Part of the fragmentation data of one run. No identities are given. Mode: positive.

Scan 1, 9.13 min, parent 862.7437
{"ions": [[195.0355,11],[563.4667,9],[564.4774,9],[565.4770,5],[574.4915,4],[575.5055,6],[576.5095,4],[589.4852,4],[601.5278,10],[602.5146,4],[603.5302,13],[619.5347,4],[802.5623,4],[804.6758,8],[827.7086,30],[845.6986,4],[845.7246,5],[862.7422,100]]}

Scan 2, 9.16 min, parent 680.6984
{"ions": [[59.0642,6],[161.1333,2],[259.2003,3],[367.3376,4],[369.3527,23],[383.1399,4],[439.2042,4],[495.2616,26],[551.3250,27],[607.3889,43],[635.6403,4],[645.5674,12],[661.3126,2],[662.6539,7],[662.6931,2],[663.4504,100],[663.5279,2],[680.6993,51]]}

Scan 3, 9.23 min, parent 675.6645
{"ions": [[360.3529,76],[640.6284,100],[658.6365,4],[675.6638,29]]}

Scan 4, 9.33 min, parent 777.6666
{"ions": [[59.0636,15],[574.4758,1],[576.5004,1],[578.5193,2],[578.5388,2],[660.6669,10],[678.6771,2],[717.5931,6],[741.6240,1],[777.6741,100]]}

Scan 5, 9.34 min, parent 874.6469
{"ions": [[184.0730,1],[195.0365,2],[217.0176,38],[575.4738,2],[577.4800,1],[589.4819,1],[601.5111,2],[678.4293,1],[680.6194,90],[857.7245,2],[874.6493,100]]}

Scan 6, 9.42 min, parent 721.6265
{"ions": [[59.0628,7],[184.0687,1],[195.0382,1],[360.3527,1],[580.5304,3],[640.6165,2],[640.6364,2],[640.6629,1],[663.5655,1],[719.3209,1],[721.6226,100]]}

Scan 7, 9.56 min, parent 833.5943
{"ions": [[184.0739,15],[195.0353,100],[356.0642,7],[521.4663,6],[522.4538,9],[524.4752,30],[578.5264,9],[601.5126,7],[602.5191,10],[602.5422,10],[604.5474,16],[650.5147,10],[650.5580,16],[774.5156,23],[774.5593,16],[816.6609,8],[819.6363,21],[833.6032,63]]}

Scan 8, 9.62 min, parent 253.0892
{"ions": [[59.0630,41],[88.9371,2],[114.9524,3],[116.9680,66],[134.9786,5],[152.9862,2],[195.0356,100],[253.0880,11]]}

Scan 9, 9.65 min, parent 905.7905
{"ions": [[59.0623,4],[184.0794,1],[195.0406,1],[355.0786,1],[589.5175,1],[590.5185,1],[606.4938,2],[606.5301,3],[618.5125,1],[632.5305,1],[820.6357,2],[845.6111,8],[870.6960,2],[888.7976,2],[895.6804,2],[895.7388,7],[905.7867,100]]}

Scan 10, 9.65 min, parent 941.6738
{"ions": [[116.9672,8],[134.9834,2],[195.0347,100],[199.8221,2],[279.2350,3],[335.2554,3],[577.5190,3],[596.4700,2],[604.5421,4],[619.5518,2],[621.4714,2],[627.5358,3],[640.5107,4],[642.4993,2],[644.5185,2],[646.5114,3],[924.7191,2],[924.7578,7]]}

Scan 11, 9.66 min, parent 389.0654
{"ions": [[116.9679,28],[134.9781,4],[152.9879,2],[195.0356,100],[329.0104,1],[371.0526,22],[389.0633,7]]}

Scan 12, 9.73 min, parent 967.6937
{"ions": [[100.1096,1],[116.9741,3],[134.9816,2],[145.0984,1],[195.0355,100],[621.4728,10],[621.5034,9],[622.4875,9],[622.5188,1],[645.4777,8],[646.4920,3],[648.5082,13],[773.5809,3],[773.6535,4],[967.6838,56]]}

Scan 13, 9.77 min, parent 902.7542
{"ions": [[59.0653,2],[104.0686,1],[184.0698,1],[591.5152,1],[591.5408,2],[596.7881,3],[597.7648,2],[597.7875,3],[601.4966,2],[603.5423,1],[613.8919,1],[843.6399,2],[885.6939,3],[885.7573,3],[897.6915,4],[897.7158,4],[897.7693,1],[902.7645,100]]}

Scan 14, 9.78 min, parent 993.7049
{"ions": [[116.9687,5],[152.9911,2],[184.0794,1],[195.0349,91],[847.6639,4],[848.7059,2],[993.7101,100]]}

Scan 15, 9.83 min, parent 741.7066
{"ions": [[211.2061,1],[239.2349,1],[439.3768,6],[440.3808,8],[467.4088,54],[468.4128,100],[495.4429,29],[496.4440,62],[523.4734,18],[524.4767,44],[551.5079,12],[552.5074,40],[580.5383,2]]}

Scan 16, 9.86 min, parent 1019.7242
{"ions": [[116.9670,4],[195.0361,99],[672.5109,1],[797.6589,3],[825.6425,2],[869.7371,2],[874.7033,4],[929.7986,2],[942.7515,4],[1019.7211,100]]}

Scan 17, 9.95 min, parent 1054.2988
{"ions": [[195.0378,3],[221.0838,2],[221.1020,1],[239.0980,1],[253.0872,7],[281.0540,4],[295.1045,3],[326.9677,1],[341.0249,2],[355.0702,10],[415.0423,3],[429.0904,11],[503.1120,7],[577.1417,1],[859.7737,2],[1035.9330,1],[1037.2650,3],[1054.2954,100]]}

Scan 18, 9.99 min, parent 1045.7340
{"ions": [[116.9683,4],[195.0357,59],[217.0217,2],[547.4586,1],[571.4445,1],[823.6560,2],[823.6989,2],[850.7044,23],[851.6942,87],[862.8047,1],[985.6658,1],[992.6168,1],[1045.7356,100]]}

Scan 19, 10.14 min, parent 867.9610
{"ions": [[211.2037,8],[265.2530,7],[521.4540,100],[523.4691,66],[535.4598,7],[547.4713,96],[549.4853,98],[550.5013,27],[575.4998,90],[577.5190,67],[578.5046,8],[578.5327,8],[579.5193,24],[580.5302,26],[603.5375,64],[611.8699,8],[820.7086,8],[864.9842,11]]}

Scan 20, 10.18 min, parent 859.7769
{"ions": [[559.4702,18],[560.4710,32],[561.4847,55],[562.4905,100],[563.5046,21],[564.5054,34],[573.4868,7],[574.4938,13],[585.4875,6],[586.4896,13],[588.5069,11],[599.5021,26],[600.5047,60],[601.5157,21],[602.5215,54],[824.7213,8],[841.8141,10],[842.7288,48]]}

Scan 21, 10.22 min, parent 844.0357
{"ions": [[184.0723,100],[428.4361,21],[509.4812,16],[523.4569,24],[523.4775,32],[537.4827,24],[544.5380,24],[546.5660,16],[549.5065,32],[551.5032,32],[578.5404,33],[598.4865,17],[785.5762,48],[785.6025,21],[785.6488,29],[826.8085,33],[826.8391,20],[827.7118,20]]}

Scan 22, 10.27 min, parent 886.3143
{"ions": [[264.2692,9],[562.4885,6],[563.5044,13],[564.5073,19],[580.8234,6],[581.8351,100],[582.8395,13],[586.4919,8],[587.4975,8],[587.5973,12],[588.5113,18],[590.5178,8],[598.4865,6],[600.4973,8],[613.8948,49],[851.7061,10],[867.8315,60],[868.7466,19]]}

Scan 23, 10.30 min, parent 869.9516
{"ions": [[184.0772,9],[535.4761,50],[537.4910,93],[547.4681,27],[547.4899,7],[549.4843,24],[549.5002,9],[561.4847,97],[561.5282,14],[563.4939,9],[563.5175,40],[572.5802,22],[575.4998,100],[577.5253,19],[589.5311,49],[589.6086,12],[640.6408,8],[852.7289,18]]}

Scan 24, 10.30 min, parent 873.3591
{"ions": [[261.2224,2],[263.2379,3],[313.2745,2],[337.2743,2],[339.2899,2],[573.4886,32],[574.4929,7],[575.5031,100],[576.5081,21],[577.5197,26],[578.5226,6],[599.5035,71],[600.5090,16],[601.5190,19],[602.5234,4],[837.7305,3],[855.7440,22],[856.7463,9]]}

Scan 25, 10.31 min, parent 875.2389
{"ions": [[261.2208,2],[263.2358,3],[313.2746,2],[573.4849,9],[574.4908,26],[575.4995,54],[576.5071,79],[577.5110,100],[578.5218,24],[579.5251,24],[599.5031,14],[600.5078,53],[601.5115,75],[602.5208,16],[603.5261,18],[839.7407,5],[857.7493,47],[871.9762,3]]}

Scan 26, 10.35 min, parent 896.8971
{"ions": [[203.1794,4],[269.2258,6],[287.2378,7],[311.2381,6],[313.2737,13],[337.2731,4],[523.4696,6],[549.4851,23],[551.5038,92],[575.5033,100],[577.5192,49],[597.4888,18],[599.5031,37],[601.5161,10],[623.5025,81],[625.5200,9],[861.7330,5],[879.7411,54]]}

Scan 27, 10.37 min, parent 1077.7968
{"ions": [[116.9678,5],[184.0734,31],[195.0365,74],[196.0391,15],[197.0375,3],[795.6552,2],[795.6797,2],[822.7395,3],[823.7460,3],[848.7890,2],[849.7769,4],[853.7203,2],[904.7202,1],[904.7535,2],[1017.6536,1],[1030.8605,1],[1077.7914,100]]}

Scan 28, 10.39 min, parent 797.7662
{"ions": [[211.2049,1],[239.2362,1],[495.4382,7],[496.4450,11],[523.4720,53],[524.4756,100],[538.4888,2],[551.5012,24],[552.5043,55],[579.5331,4],[580.5358,7],[795.1747,1]]}

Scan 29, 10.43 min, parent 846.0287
{"ions": [[184.0840,30],[546.5614,51],[548.4586,10],[548.4933,16],[548.5727,5],[551.5169,21],[573.4719,18],[577.5008,5],[599.5006,16],[601.5221,11],[601.5497,11],[787.5905,100],[787.6301,6],[828.5992,19],[828.7069,13],[828.7943,19],[828.8130,32],[828.8532,13]]}

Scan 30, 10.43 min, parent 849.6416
{"ions": [[239.2374,2],[263.2383,2],[265.2536,2],[313.2746,2],[547.4719,2],[548.4755,5],[549.4882,61],[550.4910,83],[551.5034,36],[552.5070,57],[575.5033,71],[576.5063,100],[577.5190,25],[578.5222,46],[603.5352,18],[604.5389,42],[832.7473,7],[847.0417,3]]}

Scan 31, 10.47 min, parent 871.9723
{"ions": [[225.2225,4],[250.2562,4],[265.2613,8],[535.4719,5],[537.4822,83],[549.4978,18],[551.4963,23],[563.5029,100],[572.4897,4],[572.5622,21],[574.4865,11],[574.5920,4],[577.5126,73],[591.5235,6],[598.6035,10],[600.5069,8],[813.6858,20],[854.7398,7]]}

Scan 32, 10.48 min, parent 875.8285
{"ions": [[239.2368,3],[263.2368,8],[264.2405,3],[265.2525,5],[313.2735,5],[339.2892,4],[574.4896,4],[575.4999,74],[576.5033,93],[577.5150,67],[578.5182,83],[601.5156,73],[602.5193,100],[603.5356,15],[604.5349,30],[840.7483,8],[858.7601,43],[872.9764,7]]}

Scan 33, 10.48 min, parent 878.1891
{"ions": [[263.2363,2],[264.2385,2],[265.2491,2],[575.5004,14],[576.5049,45],[577.5099,87],[578.5156,100],[579.5245,66],[580.5280,52],[601.5159,11],[602.5209,39],[603.5242,77],[604.5294,71],[605.5414,8],[606.5419,5],[842.7609,2],[860.7671,18],[875.7922,2]]}

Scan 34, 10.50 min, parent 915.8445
{"ions": [[59.0631,89],[599.5018,4],[601.5161,8],[603.5310,8],[609.8645,5],[610.8718,59],[611.8777,100],[612.8828,73],[613.8896,24],[614.8965,3],[897.8747,10],[912.8707,6]]}

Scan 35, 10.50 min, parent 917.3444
{"ions": [[610.8948,1],[611.8781,10],[612.8848,96],[613.8923,62],[614.8951,6],[914.3961,1],[917.3442,100]]}

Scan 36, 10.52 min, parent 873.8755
{"ions": [[287.2383,5],[313.2766,8],[369.3560,7],[551.5056,13],[552.5064,26],[573.4854,20],[574.4872,37],[575.5034,91],[576.5071,100],[577.5195,42],[578.5247,29],[599.5017,40],[600.5043,79],[601.5161,42],[602.5215,24],[603.5320,8],[606.5572,4],[856.7484,50]]}

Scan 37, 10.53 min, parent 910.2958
{"ions": [[339.2829,1],[578.5120,2],[601.5187,6],[602.5251,10],[603.5314,11],[604.5413,8],[605.5477,10],[605.8419,16],[606.8489,18],[607.8530,18],[608.8574,17],[609.8605,11],[610.8735,8],[610.8989,2],[611.8762,4],[612.8828,2],[628.5419,2],[910.3016,100]]}

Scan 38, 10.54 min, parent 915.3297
{"ions": [[601.5161,1],[609.8654,3],[610.8723,35],[611.8790,38],[612.8839,22],[613.8901,8],[614.8943,1],[615.5284,1],[617.5482,1],[634.6516,1],[896.8695,2],[915.3330,100]]}

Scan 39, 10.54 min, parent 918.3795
{"ions": [[611.8998,1],[612.8854,12],[613.8911,100],[614.8965,12]]}

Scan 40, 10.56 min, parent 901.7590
{"ions": [[263.2376,3],[339.2898,5],[576.5062,5],[577.5193,14],[578.5223,25],[599.5033,15],[600.5071,28],[601.5181,77],[602.5208,100],[603.5346,56],[604.5368,82],[605.5484,5],[606.5542,9],[627.5340,9],[628.5380,20],[866.7673,7],[884.7773,49],[898.8995,6]]}

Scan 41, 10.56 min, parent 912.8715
{"ions": [[264.2695,19],[287.2363,7],[565.5213,11],[589.5151,9],[591.5319,93],[599.5000,7],[611.5027,6],[613.5149,24],[614.6198,15],[615.5395,9],[625.5190,18],[627.5317,8],[630.6175,18],[632.6339,41],[639.5251,6],[894.8585,100],[895.7748,24],[905.7573,20]]}

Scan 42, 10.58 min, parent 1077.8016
{"ions": [[116.9673,4],[134.9791,1],[152.9872,1],[184.0731,2],[195.0358,90],[217.0271,1],[577.5257,1],[850.7885,3],[855.7255,1],[882.7516,5],[883.7639,16],[1074.2959,2],[1077.8032,100]]}

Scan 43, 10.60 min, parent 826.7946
{"ions": [[239.2341,1],[369.3539,2],[523.4720,5],[524.4755,18],[525.4769,16],[551.5026,23],[552.5053,92],[553.5089,100],[579.5336,3],[580.5372,12],[581.5391,15]]}

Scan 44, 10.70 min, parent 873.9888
{"ions": [[369.3513,54],[573.4877,30],[574.4985,27],[574.5899,99],[575.5005,59],[576.5084,100],[578.5208,39],[591.5335,19],[599.5010,42],[600.4935,34],[600.5150,42],[600.6279,13],[602.5054,24],[602.5275,13],[838.7621,10],[856.7305,27],[856.7656,30],[856.8243,11]]}

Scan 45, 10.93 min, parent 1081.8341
{"ions": [[116.9684,3],[184.0739,2],[195.0364,89],[867.8206,1],[887.7443,1],[1081.8308,100]]}

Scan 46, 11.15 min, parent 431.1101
{"ions": [[116.9678,14],[134.9792,3],[152.9887,2],[195.0362,63],[237.0828,100],[431.1084,9]]}

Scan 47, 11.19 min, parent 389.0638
{"ions": [[116.9680,27],[134.9788,4],[152.9887,3],[195.0365,100],[329.0110,1],[371.0541,18],[389.0646,6]]}

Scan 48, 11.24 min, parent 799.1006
{"ions": [[217.0173,51],[393.0359,2],[411.0461,100],[587.0642,5],[605.0748,32],[799.1035,19]]}

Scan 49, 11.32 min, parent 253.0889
{"ions": [[59.0634,38],[88.9378,2],[114.9533,2],[116.9684,62],[134.9782,5],[152.9889,2],[195.0367,100],[253.0897,11]]}

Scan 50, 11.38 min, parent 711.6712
{"ions": [[59.0637,33],[195.0454,7],[217.0213,9],[237.0827,10],[411.0451,16],[412.3916,4],[651.3115,8],[651.3627,23],[676.4403,8],[694.4584,5],[711.6688,100]]}

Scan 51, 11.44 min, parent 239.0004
{"ions": [[59.0513,10],[77.0410,4],[88.9374,5],[93.0713,11],[105.0363,39],[116.9693,67],[117.9714,14],[134.9738,13],[152.8899,4],[163.0764,81],[179.0505,5],[180.9762,12],[181.0185,5],[181.0322,4],[196.0399,14],[197.0402,44],[221.0880,5],[239.0027,100]]}

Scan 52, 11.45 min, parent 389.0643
{"ions": [[116.9683,25],[134.9787,3],[152.9887,2],[195.0359,100],[329.0051,2],[371.0529,20],[389.0657,7]]}

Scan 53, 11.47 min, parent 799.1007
{"ions": [[217.0173,56],[393.0287,3],[411.0453,100],[525.4689,2],[587.0587,5],[605.0750,38],[781.0772,1],[799.0976,21]]}

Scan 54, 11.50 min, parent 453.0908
{"ions": [[195.0280,2],[195.0381,2],[217.0182,38],[217.1120,2],[259.0656,100],[259.1450,1],[259.2972,1],[277.0727,3],[392.9711,2],[453.0934,32]]}

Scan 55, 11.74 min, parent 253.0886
{"ions": [[59.0633,43],[88.9377,2],[114.9515,2],[116.9682,67],[134.9790,5],[152.9892,3],[195.0362,100],[253.0878,13]]}

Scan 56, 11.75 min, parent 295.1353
{"ions": [[59.0639,2],[116.9681,39],[134.9783,4],[152.9889,3],[195.0361,79],[196.0392,2],[237.0829,100]]}

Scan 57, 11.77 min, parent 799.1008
{"ions": [[184.0748,1],[217.0181,50],[393.0346,4],[411.0459,100],[587.0515,4],[605.0771,36],[781.1107,1],[781.7855,2],[799.1013,18]]}

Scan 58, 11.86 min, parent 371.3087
{"ions": [[59.0629,22],[116.9677,44],[129.0542,4],[134.9790,5],[152.9890,3],[159.0149,2],[177.1126,2],[184.8563,4],[195.0355,100],[232.9831,3],[241.1821,2],[268.2620,7],[268.9507,11],[293.0019,4],[310.9957,17],[329.0071,26],[353.0413,7],[354.3642,4]]}

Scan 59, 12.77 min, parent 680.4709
{"ions": [[495.2635,16],[551.3229,23],[607.3887,28],[663.4512,100],[680.4753,15]]}

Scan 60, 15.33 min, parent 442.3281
{"ions": [[59.0531,15],[59.0621,11],[100.1129,1],[117.0927,10],[175.1300,7],[233.1791,1],[357.1498,11],[382.1919,17],[384.3112,9],[406.2160,8],[425.3083,76],[425.3985,4],[442.3328,100]]}

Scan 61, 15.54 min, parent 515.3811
{"ions": [[59.0630,13],[116.9674,4],[195.0327,26],[217.0174,11],[237.0821,33],[239.0016,32],[321.1718,4],[345.0551,6],[454.9683,13],[455.0070,100],[455.2269,9],[457.1157,4],[515.3843,71]]}

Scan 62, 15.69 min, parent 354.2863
{"ions": [[59.0520,8],[59.0604,5],[87.0461,9],[103.0761,42],[107.9679,4],[148.8885,3],[163.1349,4],[175.1326,29],[233.9849,9],[273.2564,5],[294.0040,9],[309.2255,11],[312.9697,9],[319.2606,9],[337.1856,5],[337.2211,48],[337.2710,5],[354.2868,100]]}

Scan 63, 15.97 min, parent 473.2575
{"ions": [[59.0622,7],[116.9684,18],[134.9780,5],[195.0353,99],[201.0461,2],[237.0828,100],[279.0925,25],[412.9656,3],[473.2640,40]]}

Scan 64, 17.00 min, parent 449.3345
{"ions": [[59.0624,64],[116.9713,9],[134.9774,6],[178.9603,7],[195.0344,35],[196.0398,14],[197.0374,12],[217.0144,10],[253.0899,8],[254.0967,16],[254.9726,10],[286.2532,7],[326.8785,11],[344.9659,6],[369.2979,14],[388.9892,10],[414.3091,14],[449.3399,100]]}

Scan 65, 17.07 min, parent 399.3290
{"ions": [[59.0639,6],[173.0962,7],[195.0343,2],[199.0712,5],[217.0171,17],[237.1669,2],[256.9641,7],[269.1845,1],[274.9787,1],[296.2926,3],[299.1608,10],[338.9628,23],[356.9820,2],[363.3095,4],[381.3140,31],[382.3453,1],[382.3726,4],[399.3244,100]]}

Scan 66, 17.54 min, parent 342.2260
{"ions": [[59.0615,10],[116.9674,19],[121.0992,5],[195.0351,100],[239.0026,13],[260.0694,56],[301.0662,23],[301.0769,45],[324.2187,31],[325.3148,39],[342.2270,92]]}

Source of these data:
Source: Homo sapiens
Treatment: aromatase inhibitor therapy
Method: positive mode
Material: serum
Time: 3 months
Clinical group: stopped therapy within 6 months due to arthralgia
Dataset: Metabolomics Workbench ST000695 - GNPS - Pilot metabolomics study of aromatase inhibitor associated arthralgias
